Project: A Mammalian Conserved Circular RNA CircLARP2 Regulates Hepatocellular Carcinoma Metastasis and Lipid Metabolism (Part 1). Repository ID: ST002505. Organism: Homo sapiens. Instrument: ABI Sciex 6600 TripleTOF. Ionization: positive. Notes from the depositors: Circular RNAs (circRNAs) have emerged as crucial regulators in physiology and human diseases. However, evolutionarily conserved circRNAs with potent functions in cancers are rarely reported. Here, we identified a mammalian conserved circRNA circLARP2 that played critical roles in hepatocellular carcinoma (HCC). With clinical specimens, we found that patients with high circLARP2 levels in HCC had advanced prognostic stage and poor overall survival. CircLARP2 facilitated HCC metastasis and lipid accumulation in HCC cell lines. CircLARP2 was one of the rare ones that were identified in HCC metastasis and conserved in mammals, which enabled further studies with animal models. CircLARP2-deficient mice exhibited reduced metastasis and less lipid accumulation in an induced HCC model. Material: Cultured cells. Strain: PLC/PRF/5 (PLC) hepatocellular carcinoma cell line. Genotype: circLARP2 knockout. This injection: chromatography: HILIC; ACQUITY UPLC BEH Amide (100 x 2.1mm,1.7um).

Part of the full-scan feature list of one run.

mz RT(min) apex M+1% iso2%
859.5309 8.21 1.3e7 58 -
852.5547 8.21 4.3e6 54 -
1073.6681 8.21 2.6e6 56 -
809.5730 8.21 1.9e6 - -
722.5296 8.21 1.7e6 - -
676.5249 8.22 2.4e6 - -
738.5622 8.24 2.4e7 38 -
760.5439 8.24 2.1e6 - -
1458.0463 8.24 1.7e6 - -
218.0092 8.25 1.7e6 - -
734.5692 8.28 1.2e7 57 -
490.4607 8.28 4.7e6 - -
834.5829 8.28 4.4e6 - -
932.6106 8.28 3.0e6 - -
740.5683 8.28 2.9e6 - -
1484.0626 8.28 2.5e6 - -
1637.0552 8.28 2.3e6 108 -
1460.0649 8.29 1.2e7 83 44
1434.0489 8.29 1.1e7 82 36
908.5314 8.29 1.1e7 32 -
550.4894 8.29 4.3e6 - -
1615.0750 8.29 4.0e6 87 -
628.5262 8.29 3.8e6 - -
322.2521 8.29 2.6e6 - -
339.2884 8.31 6.8e6 25 -
930.6035 8.32 1.8e7 59 -
538.5178 8.32 7.2e6 43 -
923.4938 8.32 4.6e6 - -
752.5770 8.32 3.1e6 - -
1771.0912 8.32 2.8e6 - -
1485.0675 8.32 1.9e6 - -
686.5090 8.32 1.8e6 - -
907.5284 8.33 2.3e7 - -
734.4946 8.33 1.4e7 47 -
549.4863 8.33 1.2e7 - -
621.4859 8.33 9.9e6 34 -
774.5644 8.33 2.7e6 76 -
1278.8845 8.33 2.6e6 96 -
930.5135 8.33 2.5e6 - -
1511.0831 8.33 2.5e6 - -
786.5969 8.33 2.0e6 - -
654.5281 8.35 1.0e7 50 -
492.4760 8.35 5.6e6 - -
672.5394 8.35 5.2e6 41 -
699.5395 8.35 4.7e6 46 -
708.5529 8.35 4.6e6 52 -
764.5551 8.35 4.1e6 68 -
594.4839 8.35 3.9e6 40 -
812.5202 8.35 3.3e6 - -
924.4988 8.36 2.2e6 - -
762.5415 8.38 8.0e6 52 -
716.5198 8.38 7.2e6 - -
929.5090 8.38 3.5e6 - -
1265.7294 8.38 2.2e6 62 -
776.5178 8.38 2.1e6 - -
784.5127 8.42 4.7e6 60 -
768.4920 8.43 8.8e6 50 20
1482.0469 8.43 2.6e6 86 -
815.5091 8.43 2.2e6 - -
829.5530 8.43 2.0e6 - -
808.5687 8.45 2.7e7 44 12
810.5267 8.45 7.0e6 45 -
820.5049 8.45 4.9e6 47 -
786.4772 8.45 4.2e6 50 -
662.4737 8.45 4.1e6 37 -
857.5867 8.45 2.8e6 - -
764.5802 8.45 2.7e6 60 -
521.4553 8.45 2.5e6 - -
756.4774 8.45 2.3e6 - -
769.4511 8.45 2.1e6 34 -
1366.1196 8.45 1.9e6 152 -
693.4452 8.45 1.8e6 - -
587.5018 8.46 3.9e6 - -
394.4033 8.46 1.9e6 - -
832.5075 8.46 1.7e6 - -
743.5385 8.48 3.6e6 - -
736.5466 8.50 1.7e6 59 -
1419.0868 8.51 6.3e6 87 52
1441.0690 8.51 4.1e6 99 59
742.5357 8.53 9.3e6 - -
788.5563 8.53 8.3e6 51 -
727.5117 8.53 8.0e6 - -
1378.1083 8.53 5.9e6 80 53
1400.0894 8.53 5.0e6 102 43
1445.1071 8.53 3.9e6 103 42
773.5088 8.53 3.5e6 - -
906.6009 8.53 3.2e6 75 -
814.5355 8.53 3.1e6 48 -
1467.0863 8.53 2.9e6 116 70
737.5856 8.53 2.5e6 - -
750.5395 8.53 2.2e6 - -
662.5097 8.54 1.5e7 27 -
760.5112 8.54 9.0e6 52 -
836.5406 8.54 5.9e6 62 -
652.4659 8.54 4.7e6 50 -
722.5866 8.54 4.1e6 18 -
671.5459 8.54 4.0e6 34 -
1486.0800 8.54 3.0e6 113 60
712.4885 8.54 2.2e6 - -
680.5437 8.55 4.0e6 42 23
518.4919 8.55 2.1e6 - -
1512.0935 8.57 2.1e6 100 -
1381.0683 8.57 1.8e6 - -
721.5831 8.58 6.7e6 - -
856.5828 8.58 6.1e6 54 -
835.5879 8.58 5.5e6 31 -
1103.6780 8.58 3.3e6 61 -
698.5542 8.58 2.5e6 - -
506.4921 8.58 2.3e6 - -
1081.6955 8.58 2.2e6 60 -
795.5097 8.58 1.8e6 - -
1422.0511 8.58 1.8e6 114 -
613.5171 8.61 9.1e6 43 -
870.5886 8.61 3.4e6 44 -
647.5017 8.61 3.2e6 63 -
848.6074 8.61 3.2e6 54 -
1006.6644 8.61 2.8e6 - -
688.4893 8.62 2.1e7 39 -
1227.7540 8.62 2.1e7 79 31
788.5198 8.62 1.8e7 43 -
714.5025 8.62 1.6e7 42 -
764.5557 8.62 1.2e7 48 -
547.4705 8.62 8.0e6 - -
885.5447 8.62 4.3e6 - -
1024.6739 8.62 2.7e6 58 -
761.5862 8.62 2.2e6 - -
394.4031 8.62 2.0e6 - -
1536.0956 8.64 4.0e6 73 39
1265.7096 8.64 3.1e6 51 -
1472.0610 8.64 2.9e6 110 -
1510.0767 8.64 2.5e6 - -
710.4709 8.65 2.3e6 - -
818.5063 8.66 6.2e6 35 -
520.5073 8.66 4.1e6 - -
762.5616 8.66 3.5e6 59 -
548.4741 8.66 3.3e6 - -
782.4914 8.66 3.1e6 - -
790.5286 8.66 2.9e6 29 -
840.5490 8.66 2.9e6 62 -
1209.7440 8.66 2.8e6 67 -
1560.0931 8.66 2.7e6 93 -
870.5204 8.66 2.3e6 - -
1007.6664 8.66 1.9e6 - -
264.2677 8.66 1.9e6 - -
1041.6731 8.66 1.7e6 - -
738.5049 8.68 2.4e7 42 -
810.5992 8.68 1.5e7 52 11
597.4861 8.68 7.1e6 43 -
704.5738 8.68 6.0e6 23 -
736.5827 8.68 5.3e6 50 -
786.5273 8.68 4.6e6 54 -
822.5251 8.68 3.5e6 49 27
1062.6520 8.68 3.1e6 52 -
906.6021 8.68 3.1e6 - -
1363.9255 8.68 1.7e6 - -
1340.8942 8.69 1.4e7 151 -
883.5279 8.70 5.1e6 47 -
861.5460 8.70 3.9e6 - -
1040.6699 8.70 2.4e6 - -
715.5729 8.72 1.9e7 36 12
828.5489 8.72 1.7e7 53 -
688.5253 8.72 1.3e7 39 -
779.5367 8.72 1.1e7 - -
738.5416 8.72 5.9e6 46 -
686.5077 8.72 4.9e6 37 -
878.5724 8.72 4.6e6 64 -
742.5235 8.72 4.2e6 - -
752.5569 8.72 4.0e6 40 -
836.6139 8.72 2.9e6 63 -
894.6002 8.72 2.8e6 - -
844.5219 8.72 2.6e6 - -
809.5086 8.72 2.0e6 - -
737.5538 8.72 1.8e6 - -
764.5194 8.73 3.9e6 - -
1524.0980 8.76 4.6e6 70 -
1474.0830 8.76 4.4e6 85 65
1436.0648 8.76 4.3e6 105 58
720.4960 8.76 3.2e6 55 -
1448.0663 8.76 3.0e6 97 -
1562.1076 8.76 2.0e6 80 -
1498.0767 8.77 2.6e6 85 -
1458.0472 8.77 2.3e6 86 -
1496.0624 8.77 2.0e6 81 -
1546.0803 8.77 2.0e6 61 -
778.5333 8.78 2.3e7 - -
741.5510 8.78 9.9e6 58 -
808.5058 8.78 3.1e6 - -
794.5052 8.78 2.4e6 - -
846.5215 8.78 2.2e6 - -
849.5461 8.78 1.7e6 - -
681.4446 8.78 1.7e6 - -
613.5173 8.80 1.9e7 44 11
776.5559 8.80 1.4e7 55 -
651.5327 8.80 4.3e6 51 -
895.5284 8.80 2.9e6 59 -
890.5722 8.80 2.7e6 - -
873.5443 8.80 2.4e6 - -
888.5653 8.80 2.1e6 - -
589.5174 8.81 8.9e6 38 12
918.6035 8.81 1.8e6 - -
712.5243 8.83 7.2e6 44 -
834.5843 8.84 1.3e7 41 -
584.5598 8.84 4.7e6 43 -
882.5979 8.84 4.2e6 54 -
1047.6917 8.85 1.1e7 59 22
1110.7595 8.85 8.8e6 57 22
904.5877 8.85 4.7e6 - -
640.5360 8.85 4.3e6 - -
909.5435 8.85 4.1e6 49 -
887.5614 8.85 4.0e6 - -
816.6448 8.85 4.0e6 47 -
850.5930 8.85 2.7e6 53 -
790.5322 8.85 2.7e6 71 -
932.6198 8.85 2.5e6 56 -
574.4894 8.85 2.5e6 - -
313.2727 8.87 4.9e6 - -
1384.8284 8.88 7.3e6 75 39
639.5332 8.88 6.4e6 - -
1103.6572 8.88 5.4e6 63 -
1406.8095 8.88 4.7e6 83 40
1082.7290 8.88 2.7e6 70 -
821.6078 8.88 1.8e6 - -
564.5052 8.88 1.7e6 - -
766.5323 8.90 2.4e7 44 -
714.5046 8.90 1.4e7 42 13
804.5494 8.90 1.1e7 55 -
573.4863 8.90 5.5e6 - -
748.5113 8.90 5.0e6 34 -
752.5781 8.90 3.4e6 42 -
838.6290 8.90 2.6e6 56 -
526.5179 8.90 2.2e6 - -
863.6263 8.90 2.0e6 - -
1462.0794 8.91 1.7e6 - -
900.6007 8.92 4.6e6 48 -
1488.0930 8.92 1.8e6 - -
611.5383 8.94 3.1e6 51 -
520.5076 8.95 2.2e7 37 8
264.2678 8.95 9.2e6 21 -
856.5829 8.95 8.2e6 73 -
785.5771 8.95 6.1e6 - -
1062.6308 8.95 5.7e6 50 -
860.6068 8.95 5.0e6 68 -
844.6151 8.95 4.7e6 45 -
878.6178 8.95 4.4e6 47 -
662.4481 8.95 4.1e6 - -
563.5023 8.95 3.8e6 - -
862.6228 8.95 3.7e6 - -
536.5021 8.95 3.4e6 51 -
282.2783 8.95 2.7e6 - -
799.5919 8.95 2.5e6 61 -
818.6595 8.95 2.1e6 - -
777.6094 8.96 2.1e7 45 12
1006.6647 8.96 2.1e7 66 22
597.4861 8.96 1.3e7 42 11
814.5724 8.96 6.9e6 47 -
776.5195 8.96 4.2e6 63 -
1069.7332 8.96 4.2e6 51 -
663.4518 8.96 3.3e6 29 -
502.4969 8.96 2.8e6 41 -
816.5478 8.96 2.3e6 - -
251.1998 8.96 2.2e6 - -
760.4823 8.97 3.4e6 58 -
1238.8420 8.97 3.0e6 85 -
1181.7471 8.97 2.3e6 83 -
676.5251 8.99 9.6e6 - -
1210.8102 8.99 3.2e6 95 -
1500.0978 8.99 2.6e6 88 -
722.5677 8.99 2.5e6 - -
721.4585 8.99 2.4e6 55 -
682.5599 8.99 2.3e6 - -
269.2103 8.99 1.8e6 - -
776.5553 9.00 2.8e7 52 18
840.6087 9.00 2.7e6 - -
727.5612 9.00 2.0e6 - -
1521.0669 9.00 1.8e6 - -
884.6050 9.01 2.8e6 - -
716.5560 9.03 3.0e7 - -
714.5413 9.03 2.2e7 43 -
691.5735 9.03 1.9e7 46 12
752.5180 9.03 1.5e7 50 -
708.5396 9.03 1.3e7 29 -
820.5802 9.03 1.2e7 54 24
636.4940 9.03 1.2e7 42 -
858.5979 9.03 9.5e6 50 -
668.5443 9.03 8.5e6 51 -
734.5677 9.03 5.3e6 - -
797.5276 9.03 4.5e6 79 35
760.5846 9.03 3.9e6 - -
812.5424 9.03 3.8e6 - -
728.5186 9.03 3.0e6 - -
1113.6973 9.03 2.7e6 46 -
729.5225 9.03 2.3e6 - -
768.4933 9.03 2.0e6 - -
797.5758 9.03 1.9e6 - -
687.5584 9.03 1.8e6 - -
1406.9155 9.03 1.8e6 - -
844.5801 9.04 7.2e6 34 -
775.5464 9.04 5.0e6 - -
506.4920 9.04 3.8e6 47 -
736.5834 9.06 9.9e6 41 -
786.5008 9.06 3.3e6 - -
907.6080 9.06 2.4e6 - -
883.5292 9.06 5.0e6 69 -
816.5878 9.06 4.9e6 - -
844.5244 9.06 4.8e6 - -
933.5450 9.06 3.8e6 - -
556.5285 9.06 2.9e6 - -
717.5603 9.08 1.3e7 - -
878.5715 9.08 7.9e6 - -
861.5452 9.08 7.4e6 - -
746.5125 9.08 3.2e6 - -
534.4871 9.08 3.1e6 - -
615.5332 9.08 2.8e6 - -
1524.0990 9.08 2.7e6 - -
623.5020 9.09 1.4e7 48 -
1550.1130 9.09 1.2e7 104 48
928.5865 9.09 1.1e7 - -
1536.1007 9.09 6.2e6 58 -
1526.1077 9.09 2.1e6 - -
750.5628 9.10 1.7e7 47 35
1570.1143 9.10 1.3e7 101 64
1562.1124 9.10 1.1e7 92 53
911.5620 9.10 9.7e6 62 -
1588.1300 9.10 7.3e6 99 65
879.5744 9.10 7.2e6 - -
1447.1173 9.10 6.2e6 - -
678.5404 9.10 5.3e6 54 -
905.5923 9.10 5.2e6 66 -
908.6133 9.10 5.1e6 - -
1531.1151 9.10 5.1e6 - -
1635.1091 9.10 2.6e6 - -
802.5720 9.12 9.8e6 54 -
887.5610 9.12 7.1e6 - -
1576.1311 9.12 3.8e6 - -
741.5274 9.13 7.6e6 - -
689.5282 9.13 4.3e6 - -
1591.1347 9.13 4.0e6 - -
1434.1087 9.13 2.8e6 - -
1459.1178 9.15 1.2e7 74 -
629.5389 9.15 4.6e6 - -
1467.1224 9.16 1.9e7 90 66
1638.1456 9.16 1.7e7 74 63
676.5263 9.16 1.1e7 - -
1485.1325 9.16 9.2e6 73 -
1428.1201 9.16 8.7e6 74 -
226.1195 9.16 7.1e6 - -
1448.1189 9.16 6.5e6 - -
1473.1264 9.16 6.3e6 95 -
685.5627 9.18 2.3e7 51 -
904.5899 9.18 8.0e6 - -
217.9935 9.19 4.4e6 - -
778.5717 9.20 1.9e7 - -
1512.0926 9.20 1.5e7 113 -
1471.0894 9.20 6.6e6 - -
677.5286 9.20 4.7e6 - -
301.8331 9.22 7.7e6 - -
1665.1633 9.23 4.2e6 - -
1424.0632 9.24 5.4e6 - -
502.4970 9.24 4.7e6 - -
702.5074 9.24 4.5e6 - -
1488.0953 9.26 1.4e7 72 -
779.5756 9.26 9.3e6 - -
1565.1305 9.27 1.9e7 - -
264.2678 9.27 1.0e7 - -
721.5837 9.27 7.2e6 - -
884.6056 9.27 5.9e6 - -
1472.0951 9.27 5.2e6 - -
1450.0797 9.27 5.1e6 - -
520.5077 9.28 2.7e7 39 -
854.5677 9.28 9.5e6 - -
1496.0993 9.28 7.5e6 75 -
741.5597 9.28 7.3e6 - -
742.5716 9.28 7.2e6 - -
865.6119 9.28 6.6e6 - -
885.6070 9.28 5.8e6 - -
844.6115 9.31 2.9e7 48 -
1435.1195 9.31 2.8e7 96 47
1564.1287 9.31 2.0e7 - -
804.5867 9.31 1.9e7 39 -
702.5399 9.31 1.6e7 - -
615.5321 9.31 1.0e7 38 -
752.5201 9.31 6.2e6 - -
715.5448 9.31 6.2e6 - -
690.5403 9.32 1.5e7 48 -
863.5598 9.32 1.2e7 - -
1476.0921 9.32 6.0e6 100 -
678.5403 9.33 2.7e7 39 -
1498.1192 9.33 2.1e7 80 46
740.5567 9.33 1.7e7 - -
1502.1148 9.33 9.6e6 76 -
880.5872 9.34 1.3e7 57 -
752.5576 9.34 6.7e6 - -
1619.1067 9.37 1.7e7 86 74
1595.1052 9.37 6.3e6 - -
1461.1339 9.39 8.4e6 - -
932.6176 9.40 8.7e6 - -
341.3041 9.41 6.6e6 - -
864.5644 9.41 5.9e6 - -
703.5423 9.41 5.5e6 - -
1645.1196 9.41 6.7e6 - -
